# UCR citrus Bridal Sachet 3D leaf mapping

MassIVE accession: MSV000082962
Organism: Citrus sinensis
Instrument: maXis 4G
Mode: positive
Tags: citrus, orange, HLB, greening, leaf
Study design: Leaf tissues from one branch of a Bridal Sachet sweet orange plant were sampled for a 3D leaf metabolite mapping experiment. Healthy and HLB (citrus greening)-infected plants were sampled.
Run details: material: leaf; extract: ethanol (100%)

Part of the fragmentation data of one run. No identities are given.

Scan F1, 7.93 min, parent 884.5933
strong (>30%): 884.5924
medium (5-30%): 120.0870 133.0863 165.0852 177.1144 233.1925 269.1502 277.2114 279.2183 368.2150 374.7320 549.7432 568.2096 714.1206 777.0422 778.7437 836.1862 868.5815

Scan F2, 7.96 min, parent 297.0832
strong (>30%): 266.9997 283.0318
medium (5-30%): 123.1083 128.0534 147.1130 159.1164 201.0245 208.9879 225.0384 228.9789 245.2394 251.0828 265.0172 266.9728 268.9953 279.1053 281.0653 285.0409

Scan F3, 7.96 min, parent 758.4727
strong (>30%): 758.4739
medium (5-30%): 243.1228 331.1749 754.5305
weak (<5%): 89.0590 229.1025 234.1976 247.1050 259.2061 303.1315 361.2409 435.1990 470.1176 487.2524 523.2812 525.2801 691.4229 755.5147

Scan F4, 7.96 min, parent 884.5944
strong (>30%): 233.1919 884.5834
medium (5-30%): 105.0015 131.0671 135.0770 165.0882 177.1105 207.1320 221.0051 237.0553 259.2465 271.1552 277.2086 301.2774 333.0410 474.8742 551.2958 752.9089

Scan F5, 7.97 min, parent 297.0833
strong (>30%): 265.0149 267.0025 283.0303
medium (5-30%): 126.0410 137.0101 159.0374 177.9524 187.0647 207.0330 210.9912 225.0434 226.0467 227.0370 248.7243 266.9646 281.0718 284.0240 297.0799

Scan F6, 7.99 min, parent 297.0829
strong (>30%): 209.0059 225.0407 226.0402 265.0244 267.0036 267.9975 281.0508 282.0470 283.0345 284.0258 297.0804
medium (5-30%): 91.0525 134.0603 214.9166 227.0199 241.9477 254.9893 266.0101

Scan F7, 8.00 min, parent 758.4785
strong (>30%): 758.4772
medium (5-30%): 243.1181
weak (<5%): 135.0836 141.0437 170.9762 233.2014 287.1471 358.8801 359.2200 376.9141 421.2375 436.2308 441.2629 471.8016 686.3602 754.3735 754.5177 755.5499

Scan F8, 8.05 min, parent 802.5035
strong (>30%): 802.4999
medium (5-30%): 147.0701 200.0943 260.2116 345.1852 567.3035 729.3996 798.5511 799.5715
weak (<5%): 217.1223 271.1276 271.1485 347.1860 625.4485 675.7422 730.4004 744.4747 754.9712

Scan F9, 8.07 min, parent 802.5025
strong (>30%): 802.4961
medium (5-30%): 277.2162 375.1980 551.2959 798.5509 799.5441
weak (<5%): 133.0863 224.1506 271.1491 276.1115 301.1356 360.2923 433.8231 463.7655 601.1275 655.4206 793.4230 800.5458

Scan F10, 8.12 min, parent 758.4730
strong (>30%): 758.4729
medium (5-30%): 133.0854 271.1599 331.1749 347.1661 463.2632 479.2425 507.2916 686.3687 754.5140 755.5150
weak (<5%): 235.1553 419.2295 440.7971 671.2576 685.3729 688.0237 756.5196

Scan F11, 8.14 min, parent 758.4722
strong (>30%): 758.4758
medium (5-30%): 686.3967 754.5297 756.5283
weak (<5%): 91.0591 141.0399 240.0125 255.1723 259.1327 331.1645 436.2200 483.0707 511.6697 595.1622 619.2096 685.3691 687.0104 735.6637

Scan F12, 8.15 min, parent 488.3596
strong (>30%): 359.2088 471.3324 488.3617
medium (5-30%): 89.0563 121.0624 133.0819 165.0924 177.1118 209.1165 233.1925 277.2181 360.2110 472.3394 473.3367
weak (<5%): 259.1150 315.1907 359.1055 453.7790

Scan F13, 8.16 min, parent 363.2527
strong (>30%): 361.2386 363.2572
medium (5-30%): 85.0992 89.0382 107.0319 129.9858 189.0447 258.9592 302.8923 333.8844 339.8735 347.2479 355.9060 361.0985 361.1551 361.1785
weak (<5%): 325.2522 342.9844

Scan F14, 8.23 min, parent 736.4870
strong (>30%): 736.4841
medium (5-30%): 89.0530 119.0449 131.0104 147.0776 175.0966 177.1059 189.1656 209.1154 210.9981 217.1678 233.1959 277.2192 278.2205 321.2358 608.3500 617.3939 618.9642

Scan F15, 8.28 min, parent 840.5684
strong (>30%): 840.5746
medium (5-30%): 87.0440 121.0613 121.1006 133.0835 139.1035 165.0891 219.1367 233.1891 277.2159 287.1469 335.2000 418.3167 431.7573 527.3871 595.3437 644.4766 823.5602

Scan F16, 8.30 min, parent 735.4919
strong (>30%): 83.0440 89.0433 177.1082 221.1359 233.1899 277.2157 681.4797 735.4970
medium (5-30%): 89.0618 179.0013 203.1487 229.0765 495.8524 623.8685 704.0222 718.5013 732.4151 733.6848

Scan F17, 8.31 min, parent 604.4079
strong (>30%): 604.4062
medium (5-30%): 89.0572 133.0795 165.0903 177.1129 221.1388 234.1945 277.2152 491.2916 559.3922 560.3926
weak (<5%): 121.0627 135.1139 175.0945 233.1875 321.2462 447.2608 492.2911

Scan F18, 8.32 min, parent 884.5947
strong (>30%): 884.5939
medium (5-30%): 87.0412 103.0524 117.0868 121.0608 131.0658 134.0886 155.1169 165.0525 233.1792 234.1958 269.1775 277.2159 359.2240 588.8854 626.7932 835.9733 867.5287

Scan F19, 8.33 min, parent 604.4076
strong (>30%): 277.2183 604.4108
medium (5-30%): 89.0556 121.0618 133.0855 165.0897 177.1190 209.1169 211.1312 221.1408 233.1886 253.1438 297.1639 321.2433 394.0664 447.2868 491.2785 559.3840

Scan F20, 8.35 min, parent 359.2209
strong (>30%): 359.2222
weak (<5%): 109.0968 227.1331 251.2014 270.8983 285.0141 298.0642 333.8559 339.8464 357.2939

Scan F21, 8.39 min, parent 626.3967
strong (>30%): 626.3947
medium (5-30%): 89.0564 171.0601 188.0650 246.1079 287.1426 530.2261 553.3052 623.2543 623.4532
weak (<5%): 99.1019 155.0652 215.0838 218.0797 243.2279 273.1431 287.2732 301.2778

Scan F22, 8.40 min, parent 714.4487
strong (>30%): 714.4474
medium (5-30%): 642.3521 711.4902
weak (<5%): 177.1120 188.0690 209.1172 259.1075 283.1617 290.1218 315.1746 350.1665 375.1987 463.2496 464.2543 641.3569 649.4391 691.2499 710.5092

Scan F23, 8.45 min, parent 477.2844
strong (>30%): 474.3529 477.2832
medium (5-30%): 165.0915 188.1044 210.1191 411.2377 443.3536 474.2034 475.3564
weak (<5%): 176.8613 233.1902 250.0029 277.2287 282.1797 297.0260 415.0018 431.2649 459.2306

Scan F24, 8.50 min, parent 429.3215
strong (>30%): 429.3235
medium (5-30%): 121.0620 177.1156 271.1586 315.1879 333.8497 427.3131
weak (<5%): 122.0645 209.1161 227.0574 227.1261 253.1465 316.1870 317.1573 328.1350 387.3351 400.2432 427.1221

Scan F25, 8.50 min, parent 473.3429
strong (>30%): 233.1702 233.1926 277.2175 359.2079 471.3354 473.3435
medium (5-30%): 89.0579 135.0797 165.0910 177.1099 191.1024 208.1296 254.1470 260.1688 315.1744 365.2090 450.8434 465.3120

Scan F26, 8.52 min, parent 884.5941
strong (>30%): 233.1909 234.1876 884.6017
medium (5-30%): 89.0552 133.0830 178.1200 182.1265 189.1319 200.1052 277.2213 281.1790 283.1551 409.1190 612.1648 747.7471 867.5796 880.4916 882.5845

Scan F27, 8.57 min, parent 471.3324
strong (>30%): 89.0543 133.0850 315.1774 359.2077 408.7488 471.3352
medium (5-30%): 107.0209 177.1068 188.0988 219.1156 233.1888 277.2149 360.1953 361.6919 365.2231 409.2723 436.4631 468.3911

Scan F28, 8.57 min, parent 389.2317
strong (>30%): 389.2307
medium (5-30%): 89.0548 228.8913 295.0949 341.0553 350.2806 369.3609 371.2237 387.2285
weak (<5%): 90.9736 190.0401 190.9618 233.0683 279.3232 313.0621 319.2001 345.9419 386.1451

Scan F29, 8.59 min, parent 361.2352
strong (>30%): 361.2381
medium (5-30%): 131.0025 203.1467 204.9936 217.0780 217.9120 220.1037 220.8700 254.1561 279.0124 283.2655 285.1389 296.9182 304.0013 351.1785 359.2280
weak (<5%): 251.0725

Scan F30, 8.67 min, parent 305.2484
strong (>30%): 305.2498
medium (5-30%): 83.0796 93.0689 95.0839 110.0791 116.0505 121.0971 135.1165 145.0992 149.1279 152.9420 161.1334 163.1499 179.0020 237.0002 241.1829 259.2030 262.0310

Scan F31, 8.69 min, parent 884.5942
strong (>30%): 884.5939
medium (5-30%): 87.0505 133.0807 207.0588 233.1892 257.1217 259.1947 270.1937 283.1395 300.8975 313.2777 344.2122 405.1457 463.1917 521.4200 602.8138 691.0942 723.4175

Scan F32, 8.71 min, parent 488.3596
strong (>30%): 471.3301 472.3387 488.3633
medium (5-30%): 89.0564 121.0616 133.0878 147.0701 165.0929 233.1896 277.2157 359.2061 360.2140 473.3364
weak (<5%): 150.0613 271.1519 305.2547 425.1633 473.2783

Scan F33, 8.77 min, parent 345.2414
strong (>30%): 345.2398
medium (5-30%): 308.6960 327.1969 327.2726 343.1895 343.7000
weak (<5%): 146.0152 177.1149 204.9712 246.0613 260.9819 269.1212 277.0862 278.8915 296.9724 300.0838 338.0307 343.3156

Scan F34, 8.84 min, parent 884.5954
strong (>30%): 884.5899
medium (5-30%): 89.0536 119.0807 121.0609 133.0845 177.1195 216.0467 233.1879 234.1886 237.9356 280.1781 293.0520 619.2445 647.1273 678.9076 864.5193 868.5731 881.4704

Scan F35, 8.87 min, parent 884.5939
strong (>30%): 884.5848
medium (5-30%): 133.0913 161.1357 177.1095 189.0910 224.1688 233.1933 260.2080 277.2354 309.1884 313.2682 362.0567 467.1550 547.2120 550.1940 867.5431 868.3810 868.5767

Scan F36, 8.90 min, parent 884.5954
strong (>30%): 884.5977
medium (5-30%): 89.0515 90.0583 121.0644 133.0840 149.0929 205.0206 208.1080 214.1400 257.1253 277.2093 310.1890 341.8807 531.2648 532.2627 583.2578 607.5076 867.5759

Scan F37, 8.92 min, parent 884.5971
strong (>30%): 133.0823 233.1877 884.5912
medium (5-30%): 87.0394 119.0805 159.0784 165.0948 177.1083 221.1399 240.0508 277.2180 319.0355 331.1687 525.5383 532.2683 669.0615 725.5230 867.5803

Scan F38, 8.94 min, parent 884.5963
strong (>30%): 884.5914
medium (5-30%): 121.0570 133.0825 162.0492 175.0926 195.1408 233.1707 263.0540 303.2336 312.2191 531.2518 543.4226 562.2784 646.1028 671.1583 673.3669 789.2180 867.5562

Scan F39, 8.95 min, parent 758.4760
strong (>30%): 758.4771
medium (5-30%): 331.1737 685.3751 754.5299 755.4752
weak (<5%): 160.1072 171.0602 188.0603 199.0927 243.1230 257.1599 332.1658 348.1629 348.1920 391.1946 507.2897 537.3911 735.0832

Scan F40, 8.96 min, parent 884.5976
strong (>30%): 884.5958
medium (5-30%): 89.0544 131.0663 133.0746 134.0863 177.1177 233.1896 278.2279 289.1025 314.2754 351.2729 369.2513 531.2639 538.6910 551.2708 575.2159 591.2844 746.1094

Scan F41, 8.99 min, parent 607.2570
strong (>30%): 607.2599
medium (5-30%): 89.0540 433.1985 445.2090 459.2289 476.2173 519.2271 520.2409 547.2355 548.2382 579.2714 580.2659 604.4145 605.4153
weak (<5%): 233.1895 446.2123 447.2132 447.2629

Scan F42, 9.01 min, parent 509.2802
strong (>30%): 507.2910 509.2836
medium (5-30%): 130.9838 165.0903 235.0739 272.9297 288.9576 300.1532 347.2556 349.2122 393.8573 396.1719 404.1665 426.2533 433.2471 478.5077 488.2987 507.2165

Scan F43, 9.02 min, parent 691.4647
strong (>30%): 133.0820 177.1063 691.4680
medium (5-30%): 89.0555 93.0665 134.0863 134.9615 161.1136 219.1269 233.1950 277.2180 303.2296 373.6690 422.2341 438.1773 561.0546 579.3326 679.4171

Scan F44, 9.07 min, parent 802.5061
strong (>30%): 802.5001
medium (5-30%): 287.1496 501.0845 781.5427 798.5411 799.5570
weak (<5%): 87.0772 90.0613 133.1027 199.0858 222.1422 259.1058 375.2050 539.2393 576.4015 614.9453 748.1001 800.2680

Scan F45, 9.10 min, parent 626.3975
strong (>30%): 626.3965
medium (5-30%): 155.0717 199.0926
weak (<5%): 102.0638 161.1231 171.0589 188.0602 215.0935 216.0959 271.1534 287.1483 347.1600 364.4502 375.1799 387.2534 391.1840 563.5819 623.4464

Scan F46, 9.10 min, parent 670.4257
strong (>30%): 670.4229
medium (5-30%): 666.4805
weak (<5%): 133.0696 155.0678 171.0666 205.1340 222.1376 227.1132 229.1003 243.1217 287.1477 288.1604 451.9972 454.2611 465.0992 616.6719 667.4421 667.4768

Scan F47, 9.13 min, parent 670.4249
strong (>30%): 670.4265
medium (5-30%): 243.1189 259.1129 391.1945 597.3324 666.5092 667.4666
weak (<5%): 183.0998 185.0789 218.0969 303.1389 331.1738 347.1783 419.2145 435.2368 557.2960 583.3429 650.4454

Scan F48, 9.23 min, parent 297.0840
strong (>30%): 167.0234 186.9832 213.0540 251.0484 254.9137 283.0340
medium (5-30%): 171.0255 206.9810 225.0125 243.0125 250.9344 250.9769 252.0409 266.9978 267.2637 268.9393 281.1961 285.0276

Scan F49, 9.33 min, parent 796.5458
strong (>30%): 233.1911 796.5480
medium (5-30%): 89.0556 133.0827 165.0923 177.1151 199.0943 236.1432 277.2162 597.7548 779.5084 780.5305
weak (<5%): 119.0447 129.0562 234.1919 299.1862 589.3904 781.5245

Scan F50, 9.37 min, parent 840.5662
strong (>30%): 840.5759
medium (5-30%): 89.0555 93.0631 117.0938 133.0840 150.0665 177.1078 233.1907 277.2145 409.2427 483.2357 521.4163 823.5461 824.5346
weak (<5%): 150.0942 177.1294 278.2209 435.2274

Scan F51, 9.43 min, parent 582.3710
strong (>30%): 582.3697
medium (5-30%): 171.0632 199.0962 331.1791
weak (<5%): 86.0885 107.9632 155.0667 167.1086 183.0986 192.9683 268.8916 279.2335 335.1456 456.9416 513.1553 574.8691 579.3446 579.4187

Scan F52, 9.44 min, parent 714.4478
strong (>30%): 714.4464
medium (5-30%): 89.0545 147.0787 171.0609 391.1952 699.5178 710.5046 711.5052
weak (<5%): 121.0624 133.0797 172.0704 218.0629 221.9908 417.2103 430.8269 435.2149 641.3535 711.4438

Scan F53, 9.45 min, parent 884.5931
strong (>30%): 884.5872
medium (5-30%): 89.0545 131.0477 133.0686 147.0785 149.1291 163.1204 165.0952 177.1144 209.1182 233.1865 234.2030 331.1841 337.0359 590.7780 641.0460 683.4610 867.5638

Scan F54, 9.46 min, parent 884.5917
strong (>30%): 884.5962
medium (5-30%): 89.0627 132.0696 149.0931 171.0560 178.1371 191.1196 233.1979 244.8755 277.2178 283.0541 507.2634 637.1602 692.0809 709.9322 867.5667 867.7177 881.6233

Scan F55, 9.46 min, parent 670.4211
strong (>30%): 670.4213
medium (5-30%): 89.0543 655.5001
weak (<5%): 128.0370 133.0807 135.1006 148.0873 171.0674 177.1113 243.1245 245.0440 315.1764 532.2197 597.3191 648.5220 656.5065 666.4562 667.4467

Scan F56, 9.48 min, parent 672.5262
strong (>30%): 669.4194 670.4224
medium (5-30%): 672.5243
weak (<5%): 133.0829 655.5032

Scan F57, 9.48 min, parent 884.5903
strong (>30%): 233.1924 884.5948
medium (5-30%): 89.0554 128.0387 135.1107 147.0821 165.0953 169.1336 201.0685 209.1103 232.1051 233.1520 236.1372 309.1874 405.2672 583.0593 626.6428 767.4258

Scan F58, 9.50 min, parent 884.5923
strong (>30%): 884.5937
medium (5-30%): 89.0595 121.0639 133.0806 177.1179 233.0961 233.1916 259.2104 275.2343 277.2079 321.1206 376.8876 408.8262 707.2914 712.6205 825.9672 867.5759 868.5625

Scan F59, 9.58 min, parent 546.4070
strong (>30%): 546.4031
medium (5-30%): 117.0883 183.1346 185.1211 242.8673 267.1280 289.2037 328.9663 349.2830 361.8613 365.0679 433.2203 462.7665 502.8651 543.0636 543.3247 544.3309 544.8196

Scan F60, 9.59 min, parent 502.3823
strong (>30%): 502.3823
medium (5-30%): 113.0592 149.0167 177.1073 499.8038 500.2943 500.8009
weak (<5%): 133.0870 158.9527 286.2884 297.1010 354.9676 393.3041 432.8433 437.2308 492.6629 497.7741 500.5969
